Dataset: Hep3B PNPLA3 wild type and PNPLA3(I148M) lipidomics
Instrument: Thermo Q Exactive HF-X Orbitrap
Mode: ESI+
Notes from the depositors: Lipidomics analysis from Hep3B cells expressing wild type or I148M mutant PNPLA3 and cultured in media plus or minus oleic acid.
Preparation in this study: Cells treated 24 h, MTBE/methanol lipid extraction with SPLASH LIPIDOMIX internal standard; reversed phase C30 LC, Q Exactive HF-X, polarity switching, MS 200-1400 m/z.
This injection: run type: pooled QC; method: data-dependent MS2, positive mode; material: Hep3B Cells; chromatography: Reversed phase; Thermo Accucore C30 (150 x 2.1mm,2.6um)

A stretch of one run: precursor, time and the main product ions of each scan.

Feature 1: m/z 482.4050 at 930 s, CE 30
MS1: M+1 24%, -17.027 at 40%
89.0600:819
133.0857:1000
140.0470:367
166.0227:374
225.8697:386
245.8261:448
257.1685:391
302.7888:896
358.8493:423

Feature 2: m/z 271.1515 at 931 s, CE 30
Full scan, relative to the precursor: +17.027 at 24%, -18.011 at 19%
52.0287:287
63.9071:273
159.1842:238
271.1508:1000

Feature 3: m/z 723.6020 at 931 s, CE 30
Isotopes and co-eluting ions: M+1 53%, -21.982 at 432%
69.0964:43
193.1489:42
279.7519:41
296.7084:44
302.7941:48
439.2001:45
495.2649:78
551.3271:57
723.5994:1000

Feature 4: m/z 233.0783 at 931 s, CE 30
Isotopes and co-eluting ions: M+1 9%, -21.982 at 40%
55.5861:222
58.6591:203
69.1603:198
73.4166:239
90.7176:218
103.7488:198
109.3976:201
213.6271:523
213.6389:383
233.0776:1000

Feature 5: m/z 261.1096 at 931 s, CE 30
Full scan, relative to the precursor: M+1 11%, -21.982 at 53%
65.9580:250
74.0970:347
95.8834:221
129.0850:222
261.1100:1000

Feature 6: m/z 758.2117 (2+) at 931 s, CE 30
167.0552:84
184.0731:1000
277.8826:84
299.0610:316
302.7818:191
302.8020:149
355.0685:96
359.0274:205
384.3243:123
702.4789:113

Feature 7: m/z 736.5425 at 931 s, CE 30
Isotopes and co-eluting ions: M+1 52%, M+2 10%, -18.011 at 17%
62.0102:292
74.0969:470
156.9501:224
213.2595:360
213.2711:1000
302.7912:392
316.1714:204
450.7758:205
568.8939:215
701.1970:221

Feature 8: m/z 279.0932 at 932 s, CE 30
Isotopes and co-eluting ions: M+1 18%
51.0430:42
52.8984:50
129.9235:53
149.0230:158
219.0567:70
223.8621:45
279.0929:1000

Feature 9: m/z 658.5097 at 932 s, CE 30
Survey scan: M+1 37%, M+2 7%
89.0601:901
133.0858:1000
159.8734:407
190.1832:300
243.0354:302
302.7850:879
302.8031:455
400.8758:305
419.0334:308
442.3741:309

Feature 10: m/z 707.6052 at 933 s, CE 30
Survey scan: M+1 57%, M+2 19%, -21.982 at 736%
56.0369:151
167.8323:140
184.0725:179
284.0065:149
302.7812:320
302.7999:266
389.3082:144
527.5072:149
591.3292:172
707.6046:1000

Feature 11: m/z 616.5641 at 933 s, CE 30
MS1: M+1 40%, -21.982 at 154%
116.1111:118
187.8835:116
261.7129:112
262.2531:138
302.7876:1000
330.0832:123
458.3971:119
463.4189:137
616.5607:385

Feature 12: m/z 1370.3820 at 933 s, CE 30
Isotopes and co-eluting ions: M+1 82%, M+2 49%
159.1933:262
247.0588:279
285.0092:584
299.0617:543
301.8286:284
302.7891:935
355.0692:635
359.0283:1000
392.1987:286
996.4467:317
